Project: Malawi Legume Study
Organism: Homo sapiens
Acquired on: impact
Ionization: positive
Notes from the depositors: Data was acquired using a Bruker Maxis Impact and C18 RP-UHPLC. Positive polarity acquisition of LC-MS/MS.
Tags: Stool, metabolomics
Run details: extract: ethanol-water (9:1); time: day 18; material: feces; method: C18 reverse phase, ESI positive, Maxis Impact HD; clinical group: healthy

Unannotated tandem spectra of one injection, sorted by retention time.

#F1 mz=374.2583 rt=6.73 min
95.090,"6" / 123.125,"4" / 149.015,"16" / 206.129,"5" / 263.241,"9" / 319.195,"7" / 337.206,"36" / 338.209,"12" / 355.203,"5" / 374.259,"100"

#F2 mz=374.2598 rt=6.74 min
81.073,"5" / 97.108,"4" / 197.123,"4" / 206.131,"7" / 263.241,"4" / 319.189,"4" / 337.207,"16" / 338.205,"5" / 355.214,"10" / 374.259,"100"

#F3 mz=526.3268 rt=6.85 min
88.046,"14" / 106.053,"20" / 173.029,"8" / 184.076,"68" / 341.304,"100" / 342.310,"26" / 354.297,"7" / 421.276,"20" / 508.297,"16" / 524.370,"26"

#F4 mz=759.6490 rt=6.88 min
184.075,"100" / 185.077,"4"

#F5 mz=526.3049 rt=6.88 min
88.043,"33" / 106.053,"25" / 155.013,"25" / 173.025,"13" / 184.077,"100" / 341.305,"100" / 342.306,"27" / 421.272,"33" / 508.301,"14" / 524.374,"79"

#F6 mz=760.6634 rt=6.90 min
125.003,"6" / 184.076,"100" / 185.079,"6"

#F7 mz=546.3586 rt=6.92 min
104.110,"38" / 107.090,"17" / 146.982,"26" / 147.984,"17" / 341.302,"25" / 342.201,"21" / 342.307,"18" / 461.281,"21" / 487.276,"100" / 488.271,"22"

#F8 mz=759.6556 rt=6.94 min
184.076,"100"

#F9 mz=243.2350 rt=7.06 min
97.105,"20" / 109.068,"26" / 125.101,"27" / 138.993,"20" / 141.092,"14" / 151.038,"28" / 153.018,"20" / 179.969,"17" / 226.221,"20" / 243.238,"100"

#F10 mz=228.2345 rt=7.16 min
83.092,"11" / 84.085,"6" / 85.089,"4" / 97.106,"3" / 132.149,"5" / 163.965,"3" / 225.142,"4" / 228.235,"100"

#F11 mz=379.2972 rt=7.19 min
84.085,"13" / 125.138,"17" / 155.149,"12" / 184.076,"100" / 184.895,"11" / 276.083,"10" / 362.291,"11" / 364.753,"10" / 376.767,"11" / 377.325,"11"

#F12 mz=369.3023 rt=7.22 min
123.121,"11" / 133.088,"8" / 135.125,"12" / 184.077,"17" / 192.133,"12" / 221.052,"8" / 308.900,"9" / 348.408,"11" / 367.338,"9" / 369.299,"100"

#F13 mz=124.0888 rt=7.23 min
113.966,"6" / 124.090,"100"

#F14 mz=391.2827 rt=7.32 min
118.003,"6" / 198.974,"8" / 235.076,"8" / 303.229,"15" / 325.203,"13" / 333.204,"6" / 369.118,"6" / 382.767,"7" / 384.848,"10" / 391.286,"100"

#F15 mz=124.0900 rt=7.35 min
79.054,"5" / 81.073,"6" / 124.092,"100"

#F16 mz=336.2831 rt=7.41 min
97.106,"97" / 123.121,"69" / 163.047,"69" / 174.140,"100" / 186.131,"66" / 205.144,"77" / 237.222,"51" / 281.213,"57" / 296.165,"83" / 334.240,"57"

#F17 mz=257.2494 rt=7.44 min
81.075,"11" / 83.090,"13" / 97.067,"18" / 97.098,"10" / 101.064,"18" / 111.119,"10" / 149.134,"16" / 153.126,"10" / 156.895,"10" / 257.251,"100"

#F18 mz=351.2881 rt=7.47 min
80.952,"7" / 146.030,"6" / 195.073,"7" / 217.121,"7" / 283.013,"8" / 305.114,"6" / 331.303,"6" / 343.277,"11" / 347.178,"7" / 351.285,"100"

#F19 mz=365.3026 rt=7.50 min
155.006,"7" / 163.034,"5" / 165.008,"5" / 182.049,"5" / 205.017,"6" / 279.094,"7" / 281.203,"10" / 363.174,"6" / 363.286,"23" / 365.302,"100"

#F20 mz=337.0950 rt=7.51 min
135.008,"45" / 203.069,"57" / 223.063,"47" / 238.882,"34" / 243.048,"36" / 249.122,"68" / 295.193,"34" / 333.888,"43" / 335.190,"100" / 335.248,"32"

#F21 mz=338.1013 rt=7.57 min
95.092,"67" / 100.080,"92" / 122.068,"59" / 153.992,"56" / 240.230,"56" / 277.169,"90" / 318.090,"74" / 321.215,"100" / 322.308,"64" / 330.087,"59"

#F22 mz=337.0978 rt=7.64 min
83.093,"6" / 97.106,"5" / 149.114,"7" / 189.011,"6" / 212.204,"7" / 214.883,"5" / 227.908,"5" / 244.960,"6" / 269.103,"5" / 337.101,"100"

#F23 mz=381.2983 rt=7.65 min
109.105,"3" / 184.076,"11" / 203.028,"3" / 264.265,"7" / 331.365,"3" / 338.341,"3" / 339.177,"6" / 357.190,"4" / 359.194,"3" / 381.300,"100"

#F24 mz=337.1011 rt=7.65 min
115.081,"77" / 149.969,"77" / 150.060,"100" / 159.087,"71" / 204.051,"91" / 223.203,"63" / 225.015,"74" / 255.072,"74" / 297.310,"71" / 335.146,"94"

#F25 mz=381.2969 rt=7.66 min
109.106,"9" / 122.116,"4" / 137.931,"4" / 174.984,"4" / 184.076,"16" / 338.343,"5" / 339.183,"4" / 341.154,"4" / 364.253,"4" / 381.298,"100"

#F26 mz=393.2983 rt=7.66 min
129.073,"9" / 149.098,"7" / 174.996,"7" / 202.898,"7" / 205.021,"7" / 300.229,"7" / 327.238,"7" / 384.249,"7" / 391.315,"100" / 393.296,"90"

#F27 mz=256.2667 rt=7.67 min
89.055,"6" / 95.094,"7" / 97.106,"11" / 119.086,"6" / 123.048,"6" / 174.101,"7" / 213.095,"6" / 238.159,"9" / 239.118,"10" / 256.267,"100"

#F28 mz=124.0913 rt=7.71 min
107.061,"6" / 107.449,"7" / 124.090,"100"

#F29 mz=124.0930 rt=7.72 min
79.954,"5" / 107.064,"6" / 124.091,"100"

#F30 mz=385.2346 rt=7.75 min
83.092,"8" / 95.090,"5" / 135.121,"11" / 193.194,"5" / 216.930,"6" / 250.926,"5" / 326.359,"7" / 338.348,"8" / 365.269,"12" / 385.234,"100"

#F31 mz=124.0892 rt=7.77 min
97.078,"3" / 105.955,"2" / 107.064,"3" / 116.973,"2" / 124.091,"100"

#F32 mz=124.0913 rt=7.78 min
83.065,"2" / 116.971,"4" / 124.091,"100"

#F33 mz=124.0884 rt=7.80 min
107.070,"4" / 124.092,"100"

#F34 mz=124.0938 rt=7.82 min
115.968,"16" / 124.091,"100"

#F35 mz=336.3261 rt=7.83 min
81.076,"100" / 90.982,"31" / 133.089,"33" / 149.094,"35" / 165.131,"32" / 219.198,"38" / 301.298,"36" / 319.298,"69" / 320.298,"39" / 321.309,"32"

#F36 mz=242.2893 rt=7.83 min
160.064,"8" / 177.979,"7" / 183.177,"11" / 184.897,"8" / 242.287,"100"

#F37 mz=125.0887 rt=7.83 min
83.068,"22" / 84.067,"15" / 125.088,"100"

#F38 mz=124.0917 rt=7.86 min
84.051,"5" / 106.974,"6" / 113.020,"5" / 124.091,"100"

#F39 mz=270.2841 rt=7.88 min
84.089,"10" / 152.051,"10" / 158.195,"7" / 162.070,"6" / 184.893,"6" / 200.884,"6" / 230.138,"4" / 270.282,"100"

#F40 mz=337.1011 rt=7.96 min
80.955,"7" / 88.046,"7" / 136.090,"6" / 214.984,"4" / 216.987,"6" / 242.845,"4" / 281.164,"5" / 317.294,"5" / 335.297,"4" / 337.105,"100"

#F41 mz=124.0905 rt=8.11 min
83.063,"2" / 124.091,"100"

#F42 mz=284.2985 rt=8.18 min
84.086,"8" / 85.109,"8" / 90.981,"9" / 125.104,"9" / 243.885,"9" / 247.229,"11" / 261.893,"15" / 267.269,"10" / 279.911,"19" / 284.299,"100"

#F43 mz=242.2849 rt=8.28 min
85.108,"7" / 113.135,"8" / 178.952,"6" / 183.065,"5" / 184.891,"21" / 197.060,"6" / 201.113,"7" / 228.075,"8" / 242.287,"100"

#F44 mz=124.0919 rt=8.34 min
83.062,"2" / 102.959,"2" / 107.060,"2" / 108.064,"2" / 116.970,"2" / 124.091,"100"

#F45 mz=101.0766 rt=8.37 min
98.012,"5" / 101.075,"100"

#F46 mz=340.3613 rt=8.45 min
88.075,"65" / 118.981,"73" / 137.066,"53" / 165.099,"73" / 181.103,"73" / 230.043,"60" / 240.235,"73" / 242.851,"100" / 279.252,"55" / 338.341,"60"

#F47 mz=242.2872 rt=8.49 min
85.097,"7" / 90.980,"7" / 155.099,"6" / 159.068,"7" / 161.974,"7" / 184.893,"18" / 196.025,"11" / 220.872,"8" / 224.086,"8" / 242.286,"100"

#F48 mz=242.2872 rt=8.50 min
90.981,"10" / 101.096,"5" / 130.972,"6" / 184.119,"5" / 184.889,"14" / 220.874,"5" / 242.286,"100"

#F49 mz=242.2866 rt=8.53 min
90.106,"5" / 150.132,"6" / 173.175,"7" / 184.088,"7" / 184.890,"6" / 198.957,"6" / 223.096,"5" / 227.070,"11" / 242.288,"100"

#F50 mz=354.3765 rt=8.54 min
96.094,"7" / 184.076,"9" / 184.897,"10" / 226.950,"11" / 230.981,"7" / 262.186,"9" / 293.099,"7" / 295.262,"7" / 313.305,"7" / 354.373,"100"

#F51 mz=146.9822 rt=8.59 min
104.048,"14" / 123.889,"7" / 123.968,"100" / 124.001,"8" / 124.076,"6" / 131.066,"4" / 132.969,"4" / 133.960,"10" / 146.984,"25"

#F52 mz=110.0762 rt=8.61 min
79.003,"15" / 88.010,"49" / 97.013,"100" / 97.122,"19" / 106.019,"87" / 107.016,"11" / 110.078,"24"

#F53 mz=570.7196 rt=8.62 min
184.887,"25" / 190.906,"19" / 229.831,"15" / 282.279,"15" / 429.132,"19" / 500.731,"15" / 537.288,"16" / 568.513,"17" / 568.571,"100" / 570.726,"84"

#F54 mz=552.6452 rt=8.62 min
184.898,"8" / 190.903,"7" / 216.923,"6" / 233.032,"5" / 298.348,"12" / 299.344,"7" / 424.726,"6" / 532.425,"7" / 550.630,"100" / 552.639,"10"

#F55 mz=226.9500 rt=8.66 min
90.981,"100" / 99.089,"9" / 117.983,"12" / 141.976,"11" / 145.957,"12" / 158.964,"36" / 161.974,"25" / 162.976,"11" / 179.985,"20" / 184.990,"10"

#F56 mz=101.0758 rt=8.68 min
89.006,"7" / 101.076,"100"

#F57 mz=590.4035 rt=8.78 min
90.982,"11" / 184.892,"11" / 226.954,"14" / 264.277,"14" / 265.192,"11" / 344.880,"10" / 388.843,"12" / 587.547,"100" / 588.554,"54" / 590.402,"87"

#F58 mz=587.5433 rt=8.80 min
80.951,"4" / 82.952,"7" / 184.890,"6" / 226.957,"5" / 299.135,"4" / 304.838,"4" / 346.792,"5" / 569.100,"5" / 585.475,"10" / 587.552,"100"

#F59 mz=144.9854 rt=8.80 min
121.969,"100" / 122.972,"6" / 123.968,"12" / 131.965,"19" / 144.983,"32"

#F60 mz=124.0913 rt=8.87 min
83.066,"1" / 108.087,"1" / 115.967,"1" / 124.090,"100"

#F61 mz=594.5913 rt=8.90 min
184.890,"14" / 236.237,"37" / 252.268,"16" / 258.887,"29" / 264.271,"78" / 265.273,"21" / 284.815,"12" / 388.841,"13" / 576.573,"100" / 577.563,"24"

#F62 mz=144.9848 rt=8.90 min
85.047,"4" / 103.962,"4" / 121.970,"100" / 123.970,"8" / 131.966,"15" / 144.987,"19"

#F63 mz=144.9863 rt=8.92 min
121.969,"100" / 131.962,"12" / 144.985,"18"

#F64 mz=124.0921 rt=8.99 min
83.063,"1" / 84.050,"1" / 116.978,"1" / 124.091,"100"

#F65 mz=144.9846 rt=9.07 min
121.970,"100" / 123.968,"9" / 131.963,"12" / 144.984,"21"

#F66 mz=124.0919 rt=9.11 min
83.066,"1" / 107.066,"1" / 124.090,"100"

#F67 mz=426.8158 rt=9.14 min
90.980,"100" / 91.968,"10" / 149.103,"11" / 158.963,"14" / 184.888,"11" / 190.906,"18" / 226.954,"19" / 258.885,"11" / 424.448,"12" / 425.191,"15"

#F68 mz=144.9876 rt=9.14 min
121.970,"100" / 131.965,"12" / 144.985,"25"

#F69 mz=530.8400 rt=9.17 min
90.979,"12" / 158.968,"25" / 190.901,"21" / 191.893,"7" / 208.912,"9" / 226.953,"100" / 294.944,"10" / 346.790,"7" / 420.784,"7" / 446.714,"7"

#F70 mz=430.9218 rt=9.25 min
90.982,"28" / 129.994,"7" / 149.102,"13" / 158.970,"17" / 192.904,"7" / 226.924,"7" / 226.953,"100" / 252.879,"13" / 295.911,"8" / 429.372,"9"

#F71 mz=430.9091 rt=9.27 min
90.981,"32" / 158.966,"16" / 179.072,"9" / 226.951,"100" / 250.883,"11" / 261.079,"10" / 362.933,"12" / 391.310,"10" / 429.282,"9" / 429.377,"9"

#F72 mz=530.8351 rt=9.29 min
90.982,"33" / 158.968,"58" / 190.905,"11" / 191.901,"15" / 212.033,"8" / 226.953,"100" / 270.981,"8" / 274.115,"10" / 362.928,"11" / 463.241,"8"

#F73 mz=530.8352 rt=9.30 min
90.982,"32" / 158.967,"32" / 170.966,"7" / 184.897,"12" / 190.890,"6" / 226.900,"8" / 226.954,"100" / 228.949,"6" / 283.125,"12" / 352.810,"6"

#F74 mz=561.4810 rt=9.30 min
90.981,"67" / 158.967,"52" / 190.904,"19" / 226.953,"100" / 264.270,"25" / 265.273,"12" / 310.307,"14" / 559.380,"26" / 559.523,"32" / 561.477,"48"

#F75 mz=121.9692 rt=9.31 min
94.069,"6" / 121.970,"100"

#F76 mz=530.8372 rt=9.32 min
90.980,"6" / 158.968,"26" / 192.900,"7" / 195.072,"4" / 226.953,"100" / 347.797,"4" / 348.796,"5" / 404.397,"4" / 529.289,"5" / 530.844,"9"

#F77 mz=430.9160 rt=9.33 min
90.981,"54" / 165.078,"7" / 177.096,"8" / 183.102,"8" / 184.889,"9" / 226.953,"100" / 362.916,"10" / 428.348,"7" / 429.278,"12" / 429.370,"16"

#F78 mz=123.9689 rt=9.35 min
83.046,"25" / 83.065,"100" / 107.066,"72"

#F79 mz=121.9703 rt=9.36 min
83.071,"9" / 105.073,"8" / 121.970,"100"

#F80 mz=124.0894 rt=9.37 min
83.065,"3" / 102.959,"1" / 116.974,"2" / 124.091,"100"

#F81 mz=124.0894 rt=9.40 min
82.072,"1" / 83.067,"2" / 115.967,"1" / 116.980,"2" / 124.091,"100"

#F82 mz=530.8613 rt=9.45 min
90.980,"29" / 158.967,"38" / 184.894,"12" / 191.905,"7" / 225.109,"7" / 226.955,"100" / 282.280,"6" / 284.810,"6" / 346.809,"6" / 359.956,"9"

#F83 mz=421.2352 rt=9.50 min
82.952,"12" / 90.982,"15" / 146.988,"20" / 151.006,"12" / 239.208,"10" / 284.827,"14" / 321.138,"14" / 402.760,"11" / 419.180,"19" / 421.238,"100"

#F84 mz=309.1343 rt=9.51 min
80.954,"6" / 95.089,"5" / 117.080,"6" / 158.967,"5" / 184.891,"6" / 228.181,"5" / 240.975,"5" / 286.062,"5" / 307.190,"6" / 309.131,"100"

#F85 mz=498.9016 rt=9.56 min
90.982,"42" / 135.005,"12" / 158.968,"27" / 185.885,"8" / 226.882,"13" / 226.926,"13" / 226.955,"100" / 362.926,"13" / 364.955,"7" / 497.352,"8"

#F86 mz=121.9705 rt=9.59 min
121.971,"100" / 122.063,"12" / 122.103,"15"

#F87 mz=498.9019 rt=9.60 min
90.980,"21" / 133.974,"5" / 140.074,"9" / 158.967,"19" / 226.954,"100" / 333.012,"5" / 360.931,"6" / 365.131,"6" / 430.916,"8" / 495.568,"6"

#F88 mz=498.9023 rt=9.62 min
90.983,"44" / 158.971,"12" / 226.954,"100" / 270.980,"6" / 285.808,"7" / 294.939,"9" / 320.868,"8" / 362.922,"24" / 462.872,"7" / 496.568,"7"

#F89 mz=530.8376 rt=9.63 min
90.980,"10" / 158.968,"34" / 161.028,"4" / 226.954,"100" / 227.945,"4" / 362.927,"4"

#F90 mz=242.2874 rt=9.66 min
85.106,"4" / 107.970,"12" / 112.079,"6" / 184.867,"5" / 184.891,"4" / 242.286,"100"

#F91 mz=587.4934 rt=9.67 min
216.929,"68" / 226.951,"100" / 227.964,"36" / 284.912,"33" / 352.901,"34" / 373.958,"43" / 421.237,"31" / 520.214,"43" / 566.416,"38" / 585.863,"34"

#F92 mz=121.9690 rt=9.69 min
105.054,"4" / 121.969,"100"

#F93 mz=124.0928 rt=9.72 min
83.065,"1" / 84.057,"2" / 124.091,"100"

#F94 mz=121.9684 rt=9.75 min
121.926,"5" / 121.970,"100" / 122.099,"17"

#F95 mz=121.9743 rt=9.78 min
121.859,"8" / 121.918,"6" / 121.944,"19" / 121.970,"100" / 122.063,"6" / 122.103,"5"

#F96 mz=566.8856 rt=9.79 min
90.981,"33" / 158.971,"22" / 226.951,"100" / 252.271,"17" / 264.272,"74" / 294.941,"22" / 310.322,"30" / 362.932,"37" / 430.914,"48" / 546.528,"30"

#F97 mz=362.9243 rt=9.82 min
90.982,"63" / 158.967,"100" / 159.964,"8" / 207.108,"6" / 222.974,"4" / 226.951,"86" / 227.955,"4" / 293.957,"4" / 361.147,"8" / 361.411,"5"

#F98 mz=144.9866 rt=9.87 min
121.970,"100" / 123.968,"4" / 131.964,"14" / 144.986,"31"

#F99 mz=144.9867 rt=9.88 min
121.970,"100" / 131.965,"13" / 144.985,"30"

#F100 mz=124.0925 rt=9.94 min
80.056,"1" / 83.065,"2" / 121.949,"1" / 124.091,"100"
